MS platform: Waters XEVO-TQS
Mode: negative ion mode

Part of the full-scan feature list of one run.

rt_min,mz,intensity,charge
8.12,403.193,4.7e7,-
8.12,403.128,4.5e7,-
8.12,403.257,4.4e7,-
8.12,403.000,4.3e7,-
8.12,402.936,4.2e7,-
8.12,402.872,4.1e7,-
8.12,403.385,4.0e7,-
8.12,403.449,3.9e7,-
8.12,403.513,3.6e7,-
8.12,403.577,3.5e7,-
8.12,402.808,3.0e7,-
8.12,403.641,2.8e7,-
8.12,402.744,2.4e7,-
8.12,403.705,2.0e7,-
8.12,404.089,1.6e7,-
8.12,377.006,1.1e7,-
8.16,281.090,2.5e7,-
8.16,280.898,2.4e7,-
8.16,281.026,2.3e7,-
8.16,281.346,2.2e7,-
8.16,280.962,2.2e7,-
8.16,280.834,1.9e7,-
8.16,280.770,1.8e7,-
8.19,155.583,2.5e7,-
8.19,157.504,2.0e7,-
8.22,155.839,2.8e7,-
8.22,155.390,1.6e7,-
8.26,180.621,3.4e7,-
8.26,180.941,3.4e7,-
8.26,155.967,2.8e7,-
8.26,155.903,2.7e7,-
8.26,158.016,2.5e7,-
8.26,181.197,2.2e7,-
8.26,156.223,1.4e7,-
8.26,158.208,1.2e7,-
8.29,178.764,5.8e7,-
8.29,181.005,3.2e7,-
8.29,155.775,2.8e7,-
8.29,180.493,2.6e7,-
8.29,180.365,2.2e7,-
8.29,157.376,1.4e7,-
8.29,155.326,1.2e7,-
8.33,180.813,3.3e7,-
8.33,155.647,2.7e7,-
8.36,180.877,3.5e7,-
8.39,178.572,6.0e7,-
8.39,178.700,6.0e7,-
8.39,178.444,4.5e7,-
8.39,180.749,3.5e7,-
8.39,156.031,2.8e7,-
8.39,155.711,2.7e7,-
8.39,157.760,2.6e7,-
8.39,156.159,1.9e7,-
8.43,459.727,1.3e8,-
8.43,459.791,1.2e8,-
8.43,460.239,9.2e7,-
8.43,178.956,5.9e7,-
8.43,156.095,2.6e7,-
8.43,155.454,2.1e7,-
8.43,458.638,1.8e7,-
8.46,179.020,5.5e7,-
8.46,179.276,2.4e7,-
8.46,157.440,1.6e7,-
8.46,181.261,1.4e7,-
8.50,458.830,1.3e8,-
8.50,458.766,1.1e8,-
8.50,459.919,9.4e7,-
8.50,460.431,8.6e7,-
8.50,460.047,8.5e7,-
8.50,460.303,8.3e7,-
8.50,178.828,5.8e7,-
8.50,178.636,5.5e7,-
8.50,458.702,5.5e7,-
8.50,179.084,5.2e7,-
8.50,460.687,4.6e7,-
8.50,178.380,3.9e7,-
8.50,179.212,3.3e7,-
8.50,180.685,3.2e7,-
8.50,181.069,3.1e7,-
8.50,180.557,3.1e7,-
8.50,180.429,2.7e7,-
8.50,181.133,2.6e7,-
8.50,155.518,2.3e7,-
8.50,157.824,2.3e7,-
8.50,460.943,2.3e7,-
8.50,157.888,2.1e7,-
8.50,158.080,2.1e7,-
8.50,461.327,1.8e7,-
8.50,461.007,1.8e7,-
8.50,224.933,1.5e7,-
8.50,249.906,1.4e7,-
8.50,224.421,1.1e7,-
8.50,226.726,1.1e7,-
8.53,282.947,1.3e8,-
8.53,283.011,1.3e8,-
8.53,283.139,1.3e8,-
8.53,283.075,1.3e8,-
8.53,459.407,1.3e8,-
8.53,459.343,1.3e8,-
8.53,459.279,1.3e8,-
